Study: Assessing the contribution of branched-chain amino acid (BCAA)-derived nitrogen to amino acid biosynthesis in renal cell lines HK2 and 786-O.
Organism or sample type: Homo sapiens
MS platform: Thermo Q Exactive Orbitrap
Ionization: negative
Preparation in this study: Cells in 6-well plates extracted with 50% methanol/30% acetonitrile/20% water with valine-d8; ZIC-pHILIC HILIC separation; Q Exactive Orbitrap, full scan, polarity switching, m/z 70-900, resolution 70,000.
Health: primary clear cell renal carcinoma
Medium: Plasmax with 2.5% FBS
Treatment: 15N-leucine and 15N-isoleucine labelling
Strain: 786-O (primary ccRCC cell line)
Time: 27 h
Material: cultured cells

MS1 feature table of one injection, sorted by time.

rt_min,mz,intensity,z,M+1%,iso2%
11.56,124.007,2.1e5,-,-,-
11.56,124.991,2.0e5,-,-,-
11.56,87.009,1.6e5,-,-,-
11.56,132.868,1.1e5,-,-,-
11.56,118.051,1.0e5,-,-,-
11.56,135.030,9.6e4,-,-,-
11.56,113.061,9.3e4,-,-,-
11.56,134.865,9.0e4,-,-,-
11.56,147.049,8.8e4,-,-,-
11.58,152.002,5.1e5,-,-,-
11.58,260.980,4.4e5,-,-,-
11.58,89.024,3.1e5,-,-,-
11.58,429.058,2.7e5,1,14,-
11.58,225.061,2.0e5,-,-,-
11.58,125.024,1.7e5,-,-,-
11.58,199.969,1.4e5,-,-,-
11.58,235.013,1.1e5,-,-,-
11.58,367.104,8.7e4,-,-,-
11.60,293.175,3.7e5,1,20,-
11.60,417.188,2.5e5,-,-,-
11.60,221.012,2.3e5,-,-,-
11.60,116.035,1.8e5,-,-,-
11.60,263.038,1.1e5,-,-,-
11.60,170.082,1.0e5,-,-,-
11.62,213.985,7.9e5,1,4,11
11.62,302.533,7.2e5,2,27,-
11.62,191.019,3.1e5,-,-,-
11.62,169.098,2.3e5,-,-,-
11.62,421.065,1.0e5,-,-,-
11.62,644.022,8.5e4,-,-,-
11.64,160.025,9.9e5,1,6,-
11.64,397.266,8.6e5,1,18,-
11.64,142.980,8.4e5,-,-,-
11.64,628.056,7.1e5,1,35,8
11.64,84.009,6.2e5,-,-,-
11.64,650.038,2.8e5,1,36,-
11.64,178.072,2.1e5,-,-,-
11.64,672.020,1.4e5,1,49,-
11.66,120.066,7.2e5,-,-,-
11.66,286.969,2.6e5,1,16,-
11.66,222.061,1.0e5,-,-,-
11.66,143.482,9.6e4,-,-,-
11.66,411.090,9.5e4,-,-,-
11.68,182.996,7.6e5,1,5,-
11.68,189.040,2.5e5,-,-,-
11.68,194.996,1.8e5,-,-,-
11.70,164.035,2.6e5,-,-,-
11.72,84.009,6.6e5,1,5,-
11.72,181.014,5.2e5,1,9,-
11.72,80.917,2.0e5,-,-,-
11.72,78.919,1.7e5,-,-,-
11.72,215.002,8.9e4,-,-,-
11.74,195.905,5.9e5,-,-,-
11.74,208.934,4.1e5,-,-,-
11.74,124.007,2.4e5,-,-,-
11.74,183.082,2.3e5,-,-,-
11.74,117.928,2.2e5,-,-,-
11.74,132.868,2.2e5,-,-,-
11.74,192.911,2.1e5,-,-,-
11.74,184.967,2.0e5,-,-,-
11.74,210.931,1.8e5,-,-,-
11.74,286.911,1.4e5,-,-,-
11.74,122.976,1.2e5,-,-,-
11.74,134.865,1.1e5,-,-,-
11.74,143.978,9.2e4,-,-,-
11.77,114.934,1.0e5,-,-,-
11.79,613.140,3.0e5,1,34,-
11.79,233.924,2.5e5,-,-,-
11.79,310.902,2.0e5,-,-,-
11.79,234.921,1.6e5,-,-,-
11.81,272.883,8.2e5,-,-,-
11.81,229.011,1.6e5,-,-,-
11.81,174.962,1.3e5,-,-,-
11.81,350.860,1.1e5,1,31,-
11.83,95.980,4.5e5,-,-,-
11.85,121.029,8.5e5,-,-,-
11.85,89.024,3.6e5,-,-,-
11.85,76.970,3.3e5,-,-,-
11.85,156.943,3.2e5,-,-,-
11.85,203.056,2.0e5,-,-,-
11.85,273.883,1.8e5,-,-,-
11.85,188.939,1.6e5,-,-,-
11.85,196.903,1.5e5,-,-,-
11.85,142.917,1.3e5,-,-,-
11.87,262.907,1.5e5,-,-,-
11.87,400.867,1.1e5,-,-,-
11.89,95.980,3.9e5,-,-,-
11.89,162.960,3.2e5,-,-,-
11.89,94.993,1.6e5,-,-,-
11.89,394.850,1.1e5,-,-,-
11.91,333.059,8.6e5,1,8,-
11.91,228.931,4.0e5,-,-,-
11.91,328.879,1.7e5,-,-,-
11.91,122.967,1.7e5,-,-,-
11.91,149.097,1.2e5,-,-,-
11.91,206.950,9.4e4,-,-,-
11.93,105.936,7.5e5,-,-,-
11.93,334.896,1.6e5,-,-,-
11.93,166.957,1.5e5,-,-,-
11.96,154.996,2.6e5,-,-,-
11.96,503.161,2.4e5,-,-,-
11.96,294.903,1.7e5,-,-,-
11.96,219.186,9.0e4,-,-,-
11.98,236.988,2.1e5,-,-,-
11.98,222.914,1.7e5,-,-,-
12.00,89.024,9.4e5,-,-,-
12.00,80.012,2.5e5,-,-,-
12.02,120.066,5.5e5,-,-,-
12.02,217.991,2.8e5,-,-,-
12.02,264.908,9.2e4,-,-,-
12.04,133.029,5.3e5,-,-,-
12.04,132.996,5.2e5,-,-,-
12.04,289.017,3.9e5,-,-,-
12.04,215.936,2.4e5,-,-,-
12.04,384.957,2.3e5,-,-,-
12.04,132.972,1.8e5,-,-,-
12.04,224.915,1.5e5,-,-,-
12.04,132.987,1.2e5,-,-,-
12.04,261.109,1.0e5,-,-,-
12.04,322.044,9.0e4,-,-,-
12.06,78.959,7.7e5,-,-,-
12.06,331.947,5.1e5,-,-,-
12.06,275.021,3.9e5,-,-,-
12.06,133.031,3.8e5,-,-,-
12.06,133.028,2.7e5,-,-,-
12.06,133.025,2.6e5,-,-,-
12.06,232.939,2.4e5,-,-,-
12.06,308.992,2.3e5,-,-,-
12.06,222.764,1.0e5,-,-,-
12.06,221.946,1.0e5,-,-,-
12.06,260.892,9.8e4,-,-,-
12.08,133.000,2.6e5,-,-,-
12.08,163.024,2.3e5,-,-,-
12.08,166.975,1.8e5,-,-,-
12.08,146.009,1.2e5,-,-,-
12.08,190.035,8.7e4,-,-,-
12.10,198.991,4.0e5,-,-,-
12.10,252.924,2.8e5,-,-,-
12.10,241.979,2.2e5,-,-,-
12.10,272.947,2.2e5,-,-,-
12.10,198.007,2.2e5,-,-,-
12.10,87.009,2.0e5,-,-,-
12.10,152.979,1.8e5,-,-,-
12.10,308.968,1.4e5,-,-,-
12.10,220.899,9.5e4,-,-,-
12.12,230.991,6.9e5,-,-,-
12.12,168.033,4.0e5,-,-,-
12.12,96.977,2.1e5,-,-,-
12.12,153.985,2.1e5,-,-,-
12.12,177.981,1.5e5,-,-,-
12.12,172.025,1.3e5,-,-,-
12.12,140.012,1.3e5,-,-,-
12.12,254.936,1.0e5,-,-,-
12.14,221.060,5.7e5,1,12,-
12.14,232.979,4.5e5,-,-,-
12.14,80.965,3.2e5,-,-,-
12.14,124.007,3.0e5,-,-,-
12.14,259.022,3.0e5,-,-,-
12.14,434.864,2.5e5,-,-,-
12.14,152.002,2.3e5,-,-,-
12.14,213.007,2.3e5,-,-,-
12.14,216.981,1.1e5,-,-,-
12.14,454.838,9.0e4,-,-,-
12.17,118.951,6.8e5,-,-,-
12.17,138.019,5.3e5,-,-,-
12.17,250.963,2.8e5,-,-,-
12.17,125.900,2.7e5,-,-,-
12.17,164.986,2.1e5,-,-,-
12.17,194.996,1.1e5,-,-,-
12.19,354.838,1.5e5,-,-,-
12.19,229.035,1.4e5,-,-,-
12.19,652.800,1.2e5,-,-,-
12.19,249.170,1.1e5,-,-,-
12.19,232.959,1.1e5,-,-,-
12.19,210.007,8.6e4,-,-,-
12.21,230.963,7.4e5,-,-,-
12.21,210.991,2.8e5,-,-,-
12.21,427.018,1.8e5,-,-,-
12.21,421.065,1.6e5,-,-,-
12.21,251.002,1.5e5,-,-,-
12.21,534.804,1.2e5,-,-,-
12.21,180.900,1.1e5,-,-,-
12.23,118.951,9.1e5,-,-,-
12.23,279.962,1.2e5,-,-,-
12.23,356.999,1.0e5,-,-,-
12.23,193.035,9.5e4,-,-,-
12.23,356.861,8.6e4,-,-,-
12.25,314.905,8.4e5,-,-,-
12.25,334.879,6.5e5,-,-,-
12.25,237.984,5.9e5,1,12,10
12.25,158.925,4.5e5,-,-,-
12.25,198.917,3.1e5,-,-,-
12.25,158.944,2.0e5,-,-,-
12.25,181.976,2.0e5,-,-,-
12.25,610.800,1.9e5,-,-,-
12.25,286.968,1.8e5,-,-,-
12.25,178.940,1.5e5,-,-,-
12.25,136.949,1.5e5,-,-,-
12.25,335.961,1.1e5,-,-,-
12.25,308.057,1.0e5,-,-,-
12.25,352.890,1.0e5,-,-,-
12.25,189.004,1.0e5,-,-,-
12.25,223.134,8.7e4,-,-,-
12.27,314.880,3.2e5,-,-,-
12.27,232.893,1.7e5,-,-,-
12.27,193.995,1.5e5,-,-,-
12.27,234.913,1.4e5,-,-,-
12.27,728.793,1.0e5,-,-,-
12.27,185.902,8.6e4,-,-,-
12.29,123.902,7.0e5,-,-,-
12.29,236.902,2.8e5,-,-,-
12.29,445.053,2.5e5,-,-,-
12.29,176.020,2.4e5,-,-,-
12.29,608.835,1.4e5,-,-,-
12.29,273.997,1.2e5,-,-,-
12.29,632.781,1.0e5,-,-,-
12.31,157.123,1.0e6,-,-,-
12.31,412.882,8.6e5,-,-,-
12.31,390.900,7.5e5,-,-,-
12.31,512.822,5.0e5,-,-,-
12.31,266.967,3.8e5,-,-,-
12.31,532.841,3.4e5,-,-,-
12.31,167.997,2.4e5,-,-,-
12.31,510.859,2.4e5,-,-,-
12.31,108.996,1.9e5,-,-,-
12.31,104.035,1.6e5,-,-,-
12.31,394.846,1.5e5,-,-,-
12.31,175.946,1.4e5,-,-,-
12.31,259.012,1.1e5,-,-,-
12.31,432.856,8.9e4,-,-,-
12.33,240.018,4.6e5,1,6,-
12.33,414.845,3.0e5,-,-,-
12.33,186.947,1.5e5,-,-,-
12.33,488.877,1.5e5,-,-,-
12.33,225.007,1.4e5,-,-,-
12.33,213.078,1.2e5,-,-,-
12.33,93.019,1.1e5,-,-,-
12.33,330.870,1.0e5,-,-,-
12.33,196.904,8.6e4,-,-,-
12.35,381.271,4.6e5,1,18,-
12.35,180.952,3.6e5,-,-,-
12.35,227.964,2.5e5,-,-,-
12.35,630.818,2.2e5,-,-,-
12.35,201.040,1.3e5,-,-,-
12.35,176.943,1.3e5,-,-,-
12.35,194.918,1.0e5,-,-,-
12.35,535.036,9.4e4,-,-,-
12.37,168.990,9.2e5,-,-,-
12.37,152.927,6.8e5,-,-,-
12.37,426.022,5.1e5,-,-,-
12.37,98.956,4.1e5,-,-,-
12.37,223.987,2.1e5,-,-,-
12.37,294.871,1.5e5,-,-,-
12.37,95.976,9.5e4,-,-,-
12.40,170.996,3.9e5,-,-,-
12.40,300.039,1.0e5,-,-,-
12.40,179.019,9.5e4,-,-,-
12.40,110.025,9.3e4,-,-,-
12.42,194.900,6.2e5,-,-,-
12.42,136.962,6.1e5,-,-,-
12.42,198.893,3.1e5,-,-,-
12.42,179.884,1.6e5,-,-,-
12.42,163.061,9.3e4,-,-,-
12.44,282.020,2.0e5,2,24,-
12.44,235.987,1.1e5,-,-,-
12.44,176.889,9.1e4,-,-,-
12.44,206.030,8.7e4,-,-,-
12.46,587.029,1.3e5,1,21,-
12.46,196.885,1.1e5,-,-,-
12.46,402.994,1.1e5,-,-,-
12.46,685.006,1.1e5,-,-,-
12.46,289.033,9.8e4,-,-,-
12.46,98.964,9.6e4,-,-,-
12.46,169.065,8.6e4,-,-,-
12.48,123.902,7.3e5,-,-,-
12.48,298.963,3.2e5,-,-,-
12.48,220.046,3.1e5,-,-,-
12.48,212.964,3.0e5,-,-,-
12.48,125.900,2.8e5,-,-,-
12.48,175.036,1.9e5,-,-,-
12.48,132.030,1.3e5,-,-,-
12.48,241.002,9.3e4,-,-,-
12.50,96.966,3.0e5,-,-,-
12.50,220.976,2.3e5,-,-,-
12.50,176.943,9.3e4,-,-,-
12.52,258.028,1.0e5,-,-,-
12.52,234.158,8.9e4,-,-,-
12.52,176.056,8.6e4,-,-,-
12.54,207.992,5.1e5,-,-,-
12.54,256.013,2.0e5,-,-,-
12.54,280.187,1.4e5,-,-,-
12.54,211.133,8.8e4,-,-,-
12.56,168.033,5.7e5,-,-,-
12.56,665.214,1.4e5,1,30,-
12.58,157.123,9.7e5,-,-,-
12.58,249.109,7.9e5,1,11,-
12.58,123.902,7.2e5,-,-,-
12.58,125.900,2.7e5,-,-,-
12.58,285.085,2.3e5,-,-,-
12.58,197.953,1.1e5,-,-,-
12.58,246.986,8.7e4,-,-,-
12.60,118.998,2.5e5,-,-,-
12.60,187.108,1.3e5,-,-,-
12.62,105.936,6.1e5,-,-,-
12.62,136.964,1.6e5,-,-,-
12.62,203.056,1.1e5,-,-,-
12.62,209.030,1.0e5,-,-,-
12.64,167.997,3.1e5,-,-,-
12.64,365.277,1.6e5,1,24,-
12.64,168.963,8.5e4,-,-,-
12.67,103.999,6.0e5,-,-,-
12.67,336.887,2.1e5,-,-,-
12.67,166.975,1.3e5,-,-,-
12.67,219.186,9.0e4,-,-,-
12.69,262.056,5.3e5,-,-,-
12.69,425.080,2.7e5,-,-,-
12.69,231.050,1.1e5,-,-,-
12.69,135.971,9.2e4,-,-,-
12.71,150.970,9.8e5,-,-,-
12.71,286.969,2.5e5,-,-,-
12.71,334.054,9.7e4,-,-,-
12.73,188.953,6.7e5,-,-,-
12.73,198.991,4.1e5,-,-,-
12.73,236.077,2.3e5,-,-,-
12.73,244.990,1.6e5,-,-,-
12.73,281.069,1.2e5,-,-,-
12.75,84.009,7.0e5,-,-,-
12.75,274.872,4.4e5,-,-,-
12.75,272.008,2.1e5,-,-,-
12.75,365.240,9.4e4,-,-,-
12.77,259.022,6.2e5,1,10,-
12.77,227.964,2.0e5,-,-,-
12.77,356.999,1.4e5,-,-,-
12.77,244.979,1.1e5,-,-,-
12.79,554.823,1.4e5,-,-,-
12.79,275.088,1.3e5,-,-,-
12.79,192.919,1.2e5,-,-,-
12.81,300.039,3.5e5,-,-,-
12.81,226.002,1.4e5,-,-,-
12.81,226.014,1.1e5,-,-,-
12.81,352.850,1.0e5,-,-,-
12.81,358.869,9.8e4,-,-,-
12.83,79.957,1.3e5,-,-,-
12.83,192.023,1.2e5,-,-,-
12.83,213.948,1.1e5,-,-,-
12.85,84.009,6.8e5,-,-,-
12.85,303.083,1.5e5,-,-,-
12.85,138.962,1.1e5,-,-,-
12.87,138.964,2.9e5,-,-,-
12.87,138.988,2.0e5,-,-,-
12.87,138.954,1.8e5,-,-,-
12.87,265.048,1.4e5,-,-,-
12.89,236.947,1.3e5,-,-,-
12.89,260.892,1.1e5,-,-,-
12.89,142.917,8.7e4,-,-,-
12.89,314.925,8.6e4,-,-,-
12.92,105.936,7.2e5,-,-,-
12.92,120.066,4.9e5,-,-,-
12.92,139.970,3.7e5,-,-,-
12.92,79.957,2.2e5,-,-,-
12.92,456.846,1.1e5,-,-,-
12.94,129.019,2.8e5,-,-,-
12.94,576.805,9.1e4,-,-,-
12.96,121.029,6.8e5,-,-,-
12.96,223.003,1.9e5,-,-,-
12.96,171.910,1.6e5,-,-,-
12.96,238.910,1.3e5,-,-,-
12.96,224.915,9.6e4,-,-,-
12.96,390.913,9.4e4,-,-,-
12.98,194.905,8.9e5,-,-,-
12.98,272.883,2.0e5,-,-,-
12.98,210.972,1.3e5,-,-,-
13.00,153.981,9.7e5,-,-,-
13.00,138.019,5.1e5,-,-,-
13.00,183.992,4.7e5,-,-,-
13.00,186.964,4.6e5,-,-,-
13.00,228.921,2.9e5,-,-,-
13.00,195.905,1.5e5,-,-,-
13.02,84.009,7.4e5,-,-,-
13.02,116.928,6.1e5,-,-,-
13.02,118.942,3.9e5,-,-,-
13.02,216.948,3.3e5,-,-,-
13.02,531.008,1.3e5,-,-,-
13.02,238.998,1.1e5,-,-,-
13.02,354.838,1.1e5,-,-,-
13.02,189.040,9.9e4,-,-,-
13.04,402.994,1.6e5,-,-,-
13.04,216.511,1.4e5,-,-,-
13.04,270.925,1.3e5,-,-,-
13.04,350.891,1.1e5,-,-,-
13.04,204.948,9.7e4,-,-,-
13.04,292.914,9.3e4,-,-,-
13.04,334.870,8.8e4,-,-,-
13.06,130.022,4.8e5,-,-,-
13.06,236.938,2.2e5,-,-,-
13.06,294.862,2.0e5,-,-,-
13.06,314.895,1.3e5,-,-,-
13.06,744.083,1.3e5,1,43,-
13.06,336.877,1.2e5,-,-,-
13.06,223.028,9.3e4,-,-,-
